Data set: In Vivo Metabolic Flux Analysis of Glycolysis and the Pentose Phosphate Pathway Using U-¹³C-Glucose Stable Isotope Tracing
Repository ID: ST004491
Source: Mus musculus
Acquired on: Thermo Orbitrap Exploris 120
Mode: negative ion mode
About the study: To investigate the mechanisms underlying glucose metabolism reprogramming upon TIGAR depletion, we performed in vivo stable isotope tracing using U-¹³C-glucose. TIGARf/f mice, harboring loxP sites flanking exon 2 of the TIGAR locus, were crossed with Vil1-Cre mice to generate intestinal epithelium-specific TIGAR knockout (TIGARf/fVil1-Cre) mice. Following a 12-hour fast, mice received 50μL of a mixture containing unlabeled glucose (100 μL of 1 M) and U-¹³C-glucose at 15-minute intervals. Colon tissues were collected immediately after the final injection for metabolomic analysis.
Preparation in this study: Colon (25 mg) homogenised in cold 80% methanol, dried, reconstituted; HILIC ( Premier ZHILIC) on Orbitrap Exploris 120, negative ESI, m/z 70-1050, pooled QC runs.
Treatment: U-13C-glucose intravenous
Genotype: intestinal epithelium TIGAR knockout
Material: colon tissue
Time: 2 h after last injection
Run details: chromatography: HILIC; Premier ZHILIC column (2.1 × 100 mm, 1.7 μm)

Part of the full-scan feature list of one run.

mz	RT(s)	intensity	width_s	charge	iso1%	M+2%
170.939	365	3.0e5	2	-	-	-
179.883	365	1.5e6	1	-	-	-
197.885	365	9.3e5	2	1	17	-
98.956	365	9.2e5	1	-	-	-
174.937	365	5.3e5	3	-	-	-
296.820	365	3.7e5	1	-	-	-
260.839	365	3.6e5	1	-	-	-
198.881	365	3.0e5	2	-	-	-
316.779	365	8.4e5	2	1	35	9
292.837	365	5.1e5	2	1	19	-
213.899	365	4.5e5	2	-	-	-
276.821	365	4.4e5	2	-	-	-
232.940	365	3.0e5	3	1	16	-
203.104	365	2.6e5	4	-	-	-
98.956	366	5.3e5	1	-	-	-
265.043	366	3.6e5	3	-	-	-
262.033	366	3.5e5	3	1	28	19
216.861	366	2.4e5	4	-	-	-
141.017	366	3.6e5	2	-	-	-
135.895	366	3.4e5	15	-	-	-
216.859	366	2.4e5	3	-	-	-
78.959	366	2.5e6	1	-	-	-
117.929	366	1.4e6	5	-	-	-
196.886	366	1.0e6	2	-	-	-
272.883	366	4.9e5	2	-	-	-
358.948	367	1.1e6	4	1	18	13
745.972	367	7.7e5	2	1	27	-
296.820	367	3.7e5	1	-	-	-
744.974	367	3.3e5	2	-	-	-
660.884	367	2.6e5	2	-	-	-
364.968	367	2.5e5	3	-	-	-
562.407	367	7.5e5	5	-	-	-
165.040	367	5.0e5	1	-	-	-
563.406	367	4.5e5	6	-	-	-
112.012	367	4.1e5	3	-	-	-
593.092	368	2.4e5	2	-	-	-
588.075	368	2.3e6	2	1	40	25
482.939	368	1.7e6	4	-	-	-
481.942	368	1.0e6	5	-	-	-
284.911	368	8.7e5	2	-	-	-
622.927	368	6.6e5	6	-	-	-
689.054	368	6.3e5	4	1	24	-
173.009	368	5.8e5	1	-	-	-
591.085	368	5.6e5	2	1	60	-
711.023	368	4.7e5	4	1	44	-
156.945	368	4.4e5	4	-	-	-
594.095	368	3.3e5	2	-	-	-
287.921	368	2.9e5	2	-	-	-
96.970	368	1.8e6	2	-	-	-
427.851	368	1.0e6	4	-	-	-
265.148	368	1.0e6	3	-	-	-
146.046	368	6.0e5	2	-	-	-
816.405	368	5.6e5	4	2	66	-
483.936	368	4.2e5	4	-	-	-
827.390	368	4.0e5	4	-	-	-
194.901	368	3.8e5	5	-	-	-
126.498	368	2.9e5	1	-	-	-
280.450	368	1.7e6	5	-	-	-
534.447	368	1.6e6	3	2	49	-
565.955	368	1.5e6	2	1	17	-
187.996	368	1.5e6	2	-	-	-
165.040	368	1.2e6	3	-	-	-
264.474	368	1.0e6	3	-	-	-
402.995	368	1.0e6	3	1	18	-
544.933	368	7.9e5	4	-	-	-
112.012	368	7.6e5	3	-	-	-
781.456	368	7.5e5	3	2	86	-
147.030	368	4.8e5	3	-	-	-
166.975	368	3.9e5	2	-	-	-
306.077	368	3.5e5	4	-	-	-
810.416	368	3.4e5	4	2	104	-
135.030	368	3.3e5	3	-	-	-
85.029	368	2.9e5	4	-	-	-
312.464	368	2.8e5	1	-	-	-
88.040	368	2.7e5	30	-	-	-
194.030	368	2.7e5	3	-	-	-
789.445	368	2.5e5	2	2	68	-
287.994	368	2.5e5	4	-	-	-
553.422	368	2.4e5	3	2	53	-
511.005	369	2.5e6	2	1	22	7
202.079	369	2.1e6	3	1	18	-
605.914	369	2.1e6	2	1	21	21
217.003	369	2.0e6	4	-	-	-
510.002	369	1.9e6	2	-	-	-
545.432	369	1.7e6	4	2	66	-
798.930	369	1.3e6	3	2	76	-
89.024	369	1.1e6	5	-	-	-
114.949	369	1.0e6	3	-	-	-
197.895	369	8.4e5	5	-	-	-
159.939	369	8.1e5	4	-	-	-
99.926	369	7.5e5	3	-	-	-
1034.953	369	7.1e5	2	-	-	-
569.893	369	7.0e5	2	1	25	-
87.009	369	7.0e5	3	-	-	-
798.431	369	6.2e5	3	-	-	-
129.019	369	5.3e5	3	-	-	-
281.448	369	5.2e5	5	-	-	-
603.956	369	4.9e5	4	-	-	-
426.854	369	4.7e5	5	-	-	-
135.021	369	4.0e5	3	-	-	-
